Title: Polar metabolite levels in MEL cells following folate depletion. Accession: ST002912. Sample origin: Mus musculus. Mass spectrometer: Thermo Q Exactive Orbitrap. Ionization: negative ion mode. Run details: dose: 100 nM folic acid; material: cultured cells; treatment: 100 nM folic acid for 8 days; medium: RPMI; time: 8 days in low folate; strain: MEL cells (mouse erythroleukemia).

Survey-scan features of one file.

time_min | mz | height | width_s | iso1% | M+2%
3.17 | 165.997 | 5.5e4 | 12 | - | -
3.17 | 353.073 | 5.1e4 | 15 | - | -
3.17 | 133.992 | 3.6e4 | 10 | - | -
3.17 | 79.957 | 3.5e4 | 18 | - | -
3.17 | 251.114 | 3.3e4 | 28 | - | -
3.17 | 181.088 | 3.2e4 | 38 | - | -
3.17 | 379.053 | 2.7e4 | 6 | - | -
3.19 | 317.115 | 3.8e4 | 19 | - | -
3.19 | 314.888 | 2.6e4 | 16 | - | -
3.22 | 186.114 | 1.9e5 | 23 | - | -
3.22 | 375.032 | 1.6e5 | 16 | 24 | -
3.22 | 162.903 | 4.1e4 | 10 | - | -
3.22 | 391.006 | 4.0e4 | 16 | - | -
3.22 | 415.025 | 3.4e4 | 13 | - | -
3.22 | 235.954 | 3.3e4 | 56 | - | -
3.22 | 164.048 | 3.2e4 | 13 | - | -
3.22 | 281.177 | 3.0e4 | 51 | - | -
3.24 | 127.030 | 4.0e5 | 12 | - | -
3.24 | 205.036 | 3.3e5 | 28 | - | -
3.24 | 176.021 | 3.1e5 | 16 | 23 | -
3.24 | 194.906 | 2.4e5 | 135 | - | -
3.24 | 195.906 | 5.0e4 | 120 | - | -
3.24 | 126.056 | 3.9e4 | 51 | - | -
3.24 | 164.900 | 3.5e4 | 6 | - | -
3.24 | 215.039 | 3.3e4 | 7 | - | -
3.24 | 241.182 | 3.1e4 | 54 | - | -
3.24 | 229.145 | 2.8e4 | 51 | - | -
3.24 | 336.871 | 2.7e4 | 21 | - | -
3.27 | 131.035 | 1.2e5 | 37 | - | -
3.27 | 275.169 | 3.2e4 | 19 | - | -
3.27 | 241.073 | 3.2e4 | 38 | - | -
3.27 | 154.051 | 2.7e4 | 82 | - | -
3.27 | 343.095 | 2.7e4 | 12 | - | -
3.29 | 176.039 | 2.3e5 | 21 | - | -
3.29 | 220.937 | 8.1e4 | 178 | - | -
3.29 | 189.078 | 6.2e4 | 45 | - | -
3.29 | 146.028 | 5.8e4 | 21 | - | -
3.29 | 327.192 | 3.5e4 | 92 | - | -
3.29 | 260.929 | 2.9e4 | 69 | - | -
3.31 | 116.929 | 4.5e5 | 32 | - | -
